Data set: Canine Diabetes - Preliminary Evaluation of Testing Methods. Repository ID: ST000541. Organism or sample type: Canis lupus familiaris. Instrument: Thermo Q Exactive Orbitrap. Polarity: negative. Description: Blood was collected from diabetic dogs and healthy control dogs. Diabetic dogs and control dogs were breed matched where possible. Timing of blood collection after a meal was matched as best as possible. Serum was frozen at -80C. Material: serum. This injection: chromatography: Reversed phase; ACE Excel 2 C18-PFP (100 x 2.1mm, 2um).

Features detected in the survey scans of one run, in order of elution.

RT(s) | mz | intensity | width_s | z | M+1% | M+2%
479 | 377.1463 | 1.7e5 | 2 | 1 | 24 | -
479 | 216.0487 | 1.5e5 | 2 | - | - | -
479 | 329.0166 | 1.3e5 | 2 | 1 | 11 | -
479 | 376.1382 | 8.5e4 | 2 | - | - | -
480 | 302.0703 | 1.3e5 | 2 | 1 | 13 | -
480 | 303.0179 | 8.6e4 | 3 | 1 | 11 | -
481 | 297.0614 | 1.7e5 | 2 | 1 | 15 | -
481 | 187.0069 | 6.1e5 | 3 | 1 | 8 | 4
481 | 275.1135 | 5.7e5 | 2 | 1 | 13 | 2
481 | 273.0913 | 2.2e5 | 2 | 1 | 15 | -
482 | 275.0231 | 3.1e5 | 3 | 1 | 12 | -
482 | 227.0851 | 8.1e4 | 2 | 1 | 14 | -
482 | 333.0647 | 2.0e5 | 2 | 1 | 15 | -
482 | 164.0719 | 1.0e5 | 2 | - | - | -
482 | 268.8945 | 9.3e4 | 3 | - | - | -
482 | 266.8966 | 9.0e4 | 3 | - | - | -
482 | 226.0873 | 1.6e5 | 2 | - | - | -
482 | 202.0542 | 9.3e4 | 2 | 1 | 17 | -
482 | 345.2029 | 8.0e4 | 1 | - | - | -
482 | 257.0755 | 7.9e4 | 2 | - | - | -
483 | 130.0873 | 4.0e5 | 2 | - | - | -
483 | 308.0748 | 2.7e5 | 2 | 1 | 13 | -
483 | 302.0556 | 2.7e5 | 2 | 1 | 12 | -
483 | 230.0563 | 2.3e5 | 2 | 1 | 8 | 33
483 | 208.0744 | 1.3e5 | 2 | - | - | -
483 | 241.1193 | 2.1e5 | 2 | 1 | 14 | -
484 | 192.9633 | 2.6e5 | 4 | 1 | 5 | 8
485 | 175.9594 | 1.5e5 | 34 | - | - | -
485 | 273.1242 | 4.2e5 | 2 | 1 | 19 | -
485 | 248.9603 | 1.4e5 | 34 | - | - | -
485 | 341.1115 | 1.3e5 | 2 | 1 | 17 | -
485 | 206.1013 | 8.6e4 | 2 | - | - | -
485 | 230.9965 | 8.0e4 | 3 | - | - | -
486 | 167.0384 | 4.2e5 | 3 | - | - | -
486 | 226.0696 | 2.6e5 | 2 | 1 | 9 | -
486 | 286.0889 | 1.1e5 | 2 | 1 | 17 | -
486 | 203.0020 | 3.7e5 | 2 | 1 | 7 | 4
486 | 431.1722 | 1.8e5 | 2 | 1 | 27 | -
486 | 251.0591 | 1.7e5 | 2 | 1 | 16 | 41
486 | 234.1168 | 1.5e5 | 2 | 1 | 10 | -
486 | 239.0593 | 1.4e5 | 2 | 1 | 11 | -
486 | 345.0402 | 2.3e5 | 2 | 1 | 17 | 6
486 | 351.0569 | 1.6e5 | 2 | 1 | 20 | -
486 | 261.0878 | 1.5e5 | 2 | 1 | 19 | -
486 | 171.0663 | 1.1e5 | 2 | - | - | -
486 | 127.0765 | 1.0e5 | 2 | - | - | -
486 | 413.0277 | 8.4e4 | 2 | 1 | 15 | -
487 | 216.1239 | 2.2e5 | 2 | 1 | 13 | -
487 | 254.0524 | 1.8e5 | 2 | 1 | 9 | 10
487 | 203.0924 | 1.3e5 | 3 | 1 | 10 | -
488 | 92.0250 | 1.3e5 | 12 | - | - | -
488 | 129.9758 | 9.9e4 | 13 | - | - | -
488 | 119.9470 | 8.7e4 | 13 | - | - | -
488 | 104.9537 | 1.6e5 | 35 | - | - | -
488 | 178.9490 | 1.0e5 | 34 | - | - | -
488 | 242.9966 | 5.0e5 | 3 | 1 | 10 | 4
488 | 215.0922 | 1.3e5 | 2 | 1 | 12 | -
489 | 180.8996 | 9.0e4 | 33 | - | - | -
489 | 232.9144 | 8.7e4 | 33 | - | - | -
489 | 335.1347 | 8.6e4 | 2 | 1 | 16 | -
489 | 215.0019 | 3.1e5 | 4 | - | - | -
489 | 310.9308 | 9.6e4 | 6 | - | - | -
489 | 201.1132 | 1.1e5 | 2 | 1 | 9 | -
490 | 102.9566 | 4.4e5 | 35 | - | - | -
490 | 281.0599 | 1.7e5 | 2 | 1 | 13 | -
490 | 747.3678 | 1.5e5 | 2 | 1 | 44 | 12
490 | 164.9272 | 5.4e5 | 34 | - | - | -
490 | 306.1015 | 6.4e5 | 3 | 1 | 14 | 4
490 | 201.0768 | 1.9e5 | 2 | 1 | 8 | -
490 | 166.9243 | 1.8e5 | 34 | - | - | -
490 | 417.2056 | 1.1e5 | 2 | 1 | 21 | 35
490 | 163.0436 | 3.4e5 | 3 | - | - | -
490 | 427.2336 | 3.0e5 | 2 | 1 | 24 | 5
490 | 543.2809 | 1.2e5 | 2 | 1 | 28 | -
490 | 92.0250 | 1.2e5 | 2 | - | - | -
491 | 242.9433 | 4.9e5 | 34 | - | - | -
491 | 756.8330 | 9.1e4 | 2 | 2 | 69 | -
491 | 745.8422 | 5.3e5 | 2 | 2 | 75 | -
491 | 297.0614 | 2.7e5 | 2 | 1 | 14 | -
491 | 321.1553 | 2.3e5 | 2 | 1 | 15 | -
491 | 185.0278 | 1.5e5 | 4 | 1 | 11 | -
491 | 274.1118 | 1.2e5 | 2 | 1 | 15 | -
492 | 263.1134 | 1.0e5 | 2 | 1 | 14 | -
492 | 220.0611 | 8.2e4 | 2 | - | - | -
492 | 234.1170 | 1.3e5 | 2 | - | - | -
493 | 215.0920 | 1.3e5 | 3 | - | - | -
493 | 257.0753 | 1.1e5 | 2 | - | - | -
493 | 171.8601 | 2.2e5 | 2 | - | - | -
493 | 72.0079 | 1.6e5 | 1 | - | - | -
493 | 172.3321 | 1.6e5 | 2 | - | - | -
493 | 260.0598 | 1.4e5 | 2 | - | - | -
493 | 308.0727 | 3.7e5 | 3 | 1 | 17 | -
493 | 172.3362 | 2.1e5 | 2 | - | - | -
493 | 186.1132 | 5.6e5 | 2 | 1 | 6 | -
493 | 435.1724 | 2.6e5 | 2 | 1 | 11 | -
493 | 128.1083 | 2.3e5 | 2 | - | - | -
493 | 318.0279 | 1.9e5 | 3 | - | - | -
493 | 292.0571 | 1.2e5 | 2 | - | - | -
493 | 562.2715 | 1.2e5 | 2 | - | - | -
493 | 286.0912 | 8.3e4 | 3 | - | - | -
